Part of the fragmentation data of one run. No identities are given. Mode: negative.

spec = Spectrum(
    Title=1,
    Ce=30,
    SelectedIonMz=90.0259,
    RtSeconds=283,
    peakList=[(60.9913,11),(61.9946,9),(62.9954,3),(88.0101,3),(90.0258,100)]
)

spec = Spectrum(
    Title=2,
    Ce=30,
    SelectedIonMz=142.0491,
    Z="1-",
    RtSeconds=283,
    peakList=[(69.0879,5),(69.1034,24),(72.8959,5),(79.9480,5),(93.9357,4),(99.0432,10),(99.0800,6),(142.0491,100)]
)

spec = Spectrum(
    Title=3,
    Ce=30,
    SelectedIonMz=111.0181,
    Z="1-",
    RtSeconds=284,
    peakList=[(59.0119,1),(67.0170,3),(67.0281,1),(67.0315,1),(69.9285,1),(83.0481,1),(102.9918,1),(111.0181,100)]
)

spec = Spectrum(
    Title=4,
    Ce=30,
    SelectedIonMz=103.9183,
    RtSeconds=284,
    peakList=[(59.0120,2),(68.9121,3),(72.9914,6),(74.0228,1),(75.0068,6),(87.9234,2),(103.9183,100)]
)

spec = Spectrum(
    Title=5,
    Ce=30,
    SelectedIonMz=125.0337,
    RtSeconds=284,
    peakList=[(69.0327,3),(81.0327,4),(82.0278,3),(96.9583,2),(97.0275,6),(98.0226,3),(125.0336,100)]
)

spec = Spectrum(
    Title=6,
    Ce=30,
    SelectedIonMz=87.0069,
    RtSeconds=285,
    peakList=[(59.0120,3),(69.0865,8),(72.5978,2),(87.0069,100)]
)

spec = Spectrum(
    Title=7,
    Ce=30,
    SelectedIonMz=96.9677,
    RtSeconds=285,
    peakList=[(78.9572,100),(96.9678,18)]
)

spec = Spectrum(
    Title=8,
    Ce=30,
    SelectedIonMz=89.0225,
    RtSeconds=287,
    peakList=[(60.9913,28),(71.0118,1),(87.0068,1),(89.0225,100)]
)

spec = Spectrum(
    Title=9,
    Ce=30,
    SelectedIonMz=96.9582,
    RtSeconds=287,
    peakList=[(78.9572,100),(96.9582,43)]
)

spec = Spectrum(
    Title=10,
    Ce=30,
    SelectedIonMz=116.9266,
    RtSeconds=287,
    peakList=[(59.0121,5),(72.0073,5),(73.0277,97),(74.0229,8),(99.0069,9),(99.9239,13),(116.9266,100)]
)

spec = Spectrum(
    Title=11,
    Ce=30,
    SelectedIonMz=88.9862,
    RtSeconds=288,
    peakList=[(59.0121,5),(60.9913,100),(71.0120,11),(87.0070,7),(88.9862,57)]
)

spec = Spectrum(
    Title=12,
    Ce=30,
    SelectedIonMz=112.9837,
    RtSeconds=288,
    peakList=[(68.9939,100),(69.0327,22),(85.0276,18),(112.9835,4)]
)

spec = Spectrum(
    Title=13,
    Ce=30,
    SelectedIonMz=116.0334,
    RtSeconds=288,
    peakList=[(59.0121,4),(72.0437,4),(73.0277,100),(74.0229,6),(88.0384,3),(98.0231,5),(99.0068,9),(99.9239,14),(116.0332,10)]
)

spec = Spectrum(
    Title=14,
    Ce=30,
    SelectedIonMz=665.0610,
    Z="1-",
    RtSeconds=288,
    peakList=[(68.9209,6),(215.9405,7),(228.9361,5),(230.9518,92),(231.9544,7),(256.9661,11),(262.9218,5),(262.9464,11),(311.9915,5),(314.9974,7),(316.0018,5),(326.0069,18),(341.9847,5),(358.9857,22),(359.9937,100),(360.9945,11),(391.9664,20),(647.0521,5),(665.0618,63)]
)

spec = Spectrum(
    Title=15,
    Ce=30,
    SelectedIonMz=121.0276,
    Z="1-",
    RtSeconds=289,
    peakList=[(66.0330,1),(93.0326,1),(94.0279,18),(108.0196,1),(121.0276,100)]
)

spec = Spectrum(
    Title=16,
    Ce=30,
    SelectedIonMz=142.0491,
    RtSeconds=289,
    peakList=[(67.9647,4),(99.0071,4),(99.0431,25),(99.0795,4),(125.0577,6),(142.0490,100)]
)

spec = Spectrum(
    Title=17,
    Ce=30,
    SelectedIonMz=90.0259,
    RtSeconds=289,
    peakList=[(53.0661,1),(60.9913,11),(61.9947,7),(62.9956,4),(88.0100,3),(90.0259,100)]
)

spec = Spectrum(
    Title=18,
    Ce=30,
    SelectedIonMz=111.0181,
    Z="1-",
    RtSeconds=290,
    peakList=[(55.9551,1),(67.0169,1),(67.0282,1),(68.0122,1),(69.9290,1),(70.0282,1),(97.0172,1),(111.0181,100)]
)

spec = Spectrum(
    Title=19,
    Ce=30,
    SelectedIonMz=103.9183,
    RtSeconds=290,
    peakList=[(59.0120,2),(72.9914,8),(74.0229,1),(75.0069,6),(87.9234,3),(103.9184,100)]
)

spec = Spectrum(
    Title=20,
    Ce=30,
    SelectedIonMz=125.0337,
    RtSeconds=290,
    peakList=[(55.0283,3),(57.0586,2),(69.0324,5),(96.9584,3),(97.0275,3),(125.0337,100)]
)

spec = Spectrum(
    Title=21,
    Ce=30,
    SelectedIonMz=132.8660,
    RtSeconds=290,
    peakList=[(71.0119,3),(92.0237,5),(107.0344,24),(115.0018,3),(115.9190,3),(132.8659,100)]
)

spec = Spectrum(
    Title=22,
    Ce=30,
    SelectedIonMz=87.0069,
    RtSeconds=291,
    peakList=[(59.0120,7),(64.0873,2),(66.0404,2),(69.0878,8),(87.0069,100)]
)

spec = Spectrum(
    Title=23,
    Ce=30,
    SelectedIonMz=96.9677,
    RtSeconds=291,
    peakList=[(78.9572,100),(96.9678,19)]
)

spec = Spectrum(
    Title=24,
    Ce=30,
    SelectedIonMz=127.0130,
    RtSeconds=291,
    peakList=[(55.9559,4),(82.0278,31),(83.0483,7),(84.0435,8),(85.0277,7),(86.0227,4),(127.0130,100)]
)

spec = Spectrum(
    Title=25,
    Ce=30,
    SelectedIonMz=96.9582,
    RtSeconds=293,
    peakList=[(78.9572,100),(96.9582,42)]
)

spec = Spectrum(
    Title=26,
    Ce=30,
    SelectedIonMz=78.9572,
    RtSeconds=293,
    peakList=[(56.0422,1),(63.9607,2),(78.9572,100)]
)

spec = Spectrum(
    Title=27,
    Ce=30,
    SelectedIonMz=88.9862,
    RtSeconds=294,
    peakList=[(59.0121,4),(60.9913,100),(71.0121,10),(87.0069,8),(88.9862,60)]
)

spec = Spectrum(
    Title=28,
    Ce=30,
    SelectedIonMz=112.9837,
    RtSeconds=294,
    peakList=[(68.9938,100),(69.0328,21),(71.0121,3),(85.0277,21),(112.9839,5)]
)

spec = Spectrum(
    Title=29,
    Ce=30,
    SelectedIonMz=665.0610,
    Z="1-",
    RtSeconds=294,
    peakList=[(214.9321,4),(215.9409,7),(230.9518,90),(231.9539,7),(256.9657,11),(262.9215,6),(262.9467,12),(311.9919,6),(314.9973,9),(315.9991,5),(326.0070,22),(341.9848,4),(358.9865,24),(359.9936,100),(360.9949,11),(391.9660,19),(647.0565,3),(665.0610,51)]
)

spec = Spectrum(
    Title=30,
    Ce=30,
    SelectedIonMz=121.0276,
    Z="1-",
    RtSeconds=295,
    peakList=[(66.0330,1),(93.0327,1),(94.0280,17),(108.0198,1),(121.0276,100)]
)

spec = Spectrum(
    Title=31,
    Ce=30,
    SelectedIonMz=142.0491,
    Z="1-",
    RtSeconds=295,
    peakList=[(70.8792,6),(99.0431,14),(142.0490,100)]
)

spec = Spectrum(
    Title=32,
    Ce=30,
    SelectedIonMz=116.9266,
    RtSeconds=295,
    peakList=[(59.0120,4),(68.9931,3),(72.0072,4),(73.0277,94),(74.0228,5),(74.0309,3),(99.0069,10),(99.9239,14),(116.9266,100)]
)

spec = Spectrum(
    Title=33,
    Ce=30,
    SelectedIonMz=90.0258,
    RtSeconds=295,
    peakList=[(60.9913,12),(61.9948,11),(62.9956,6),(72.0153,3),(90.0258,100)]
)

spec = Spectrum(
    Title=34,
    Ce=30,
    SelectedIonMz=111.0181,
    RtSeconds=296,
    peakList=[(59.9740,1),(67.0170,1),(67.0285,1),(68.0123,1),(68.0236,1),(69.9276,1),(69.9307,1),(83.0120,1),(83.0481,1),(84.0434,1),(111.0181,100)]
)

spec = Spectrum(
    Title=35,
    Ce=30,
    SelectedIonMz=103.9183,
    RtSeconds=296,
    peakList=[(59.0120,2),(72.9914,5),(75.0068,5),(87.9235,3),(103.9183,100)]
)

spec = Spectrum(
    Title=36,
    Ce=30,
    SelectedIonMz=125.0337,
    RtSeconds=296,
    peakList=[(68.8939,2),(69.0328,3),(81.0328,2),(108.8976,3),(120.9761,3),(125.0337,100)]
)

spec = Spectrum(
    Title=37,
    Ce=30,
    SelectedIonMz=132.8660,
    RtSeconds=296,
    peakList=[(71.0121,2),(92.0234,4),(107.0344,25),(115.0017,3),(115.9187,1),(132.8660,100)]
)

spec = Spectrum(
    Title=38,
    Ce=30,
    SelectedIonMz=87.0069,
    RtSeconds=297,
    peakList=[(50.5517,2),(57.3821,2),(65.3743,2),(69.3886,2),(69.3919,4),(70.2135,2),(73.2898,2),(87.0069,100)]
)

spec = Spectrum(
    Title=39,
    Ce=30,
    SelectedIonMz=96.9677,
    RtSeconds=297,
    peakList=[(78.9572,100),(96.9678,19)]
)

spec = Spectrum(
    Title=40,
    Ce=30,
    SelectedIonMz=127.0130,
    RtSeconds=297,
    peakList=[(80.8873,3),(82.0281,24),(83.0482,6),(84.0436,6),(86.0226,3),(122.0834,3),(124.8771,4),(127.0129,100)]
)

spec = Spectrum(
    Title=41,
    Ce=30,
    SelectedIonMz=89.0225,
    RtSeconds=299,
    peakList=[(60.9914,26),(71.0119,4),(87.0070,1),(89.0225,100)]
)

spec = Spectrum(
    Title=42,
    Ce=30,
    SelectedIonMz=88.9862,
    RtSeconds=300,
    peakList=[(59.0121,5),(60.9913,100),(71.0120,9),(87.0070,7),(88.9862,62)]
)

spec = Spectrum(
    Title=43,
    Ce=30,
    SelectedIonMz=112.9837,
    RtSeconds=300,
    peakList=[(68.9939,100),(69.0327,20),(85.0276,18),(112.9838,3)]
)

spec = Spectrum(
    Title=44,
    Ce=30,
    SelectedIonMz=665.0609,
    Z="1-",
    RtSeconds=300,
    peakList=[(215.9409,7),(228.9366,5),(230.9518,87),(231.9547,6),(256.9659,7),(262.9225,7),(262.9424,11),(282.0173,5),(307.9958,3),(311.9910,5),(314.9980,8),(316.0022,5),(326.0073,20),(341.9839,7),(358.9866,21),(359.9938,100),(360.9927,10),(391.9662,18),(647.0526,4),(665.0616,64)]
)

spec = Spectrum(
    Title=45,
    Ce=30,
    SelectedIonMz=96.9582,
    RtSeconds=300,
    peakList=[(78.9572,100),(96.9582,46)]
)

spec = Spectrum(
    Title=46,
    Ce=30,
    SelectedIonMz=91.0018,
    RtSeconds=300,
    peakList=[(60.9914,29),(62.9956,100),(65.0128,74)]
)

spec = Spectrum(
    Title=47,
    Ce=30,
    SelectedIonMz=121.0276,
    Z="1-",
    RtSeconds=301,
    peakList=[(66.0330,1),(93.0326,1),(94.0279,18),(108.0195,1),(121.0276,100)]
)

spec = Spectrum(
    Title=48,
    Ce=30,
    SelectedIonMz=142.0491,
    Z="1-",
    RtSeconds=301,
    peakList=[(59.0121,6),(92.9246,5),(99.0429,11),(114.0536,5),(123.8993,5),(142.0491,100)]
)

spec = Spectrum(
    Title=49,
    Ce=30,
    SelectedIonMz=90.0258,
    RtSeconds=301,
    peakList=[(60.9913,9),(61.9947,9),(62.9957,7),(68.9215,6),(81.9648,1),(88.0106,1),(90.0259,100)]
)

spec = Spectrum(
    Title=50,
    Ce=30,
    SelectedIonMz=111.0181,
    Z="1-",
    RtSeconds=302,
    peakList=[(53.9989,1),(54.0803,1),(67.0283,1),(68.0122,2),(69.9271,1),(69.9303,1),(78.9567,1),(83.0120,1),(83.0480,1),(111.0181,100)]
)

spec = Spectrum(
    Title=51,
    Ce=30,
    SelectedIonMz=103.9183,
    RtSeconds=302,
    peakList=[(59.0120,3),(72.9913,7),(74.0229,1),(75.0069,6),(87.9235,3),(103.9183,100)]
)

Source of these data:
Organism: Homo sapiens
Preparation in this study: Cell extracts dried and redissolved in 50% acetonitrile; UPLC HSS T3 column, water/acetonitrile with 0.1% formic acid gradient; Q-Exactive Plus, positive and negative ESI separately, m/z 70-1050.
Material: colorectal cancer cells
Method: negative mode, HSS T3 reversed phase
Genotype: SIRT3 knockdown (shSIRT3)
Treatment: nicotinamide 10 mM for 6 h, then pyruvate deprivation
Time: 72 h pyruvate deprivation
Strain: RKO
Data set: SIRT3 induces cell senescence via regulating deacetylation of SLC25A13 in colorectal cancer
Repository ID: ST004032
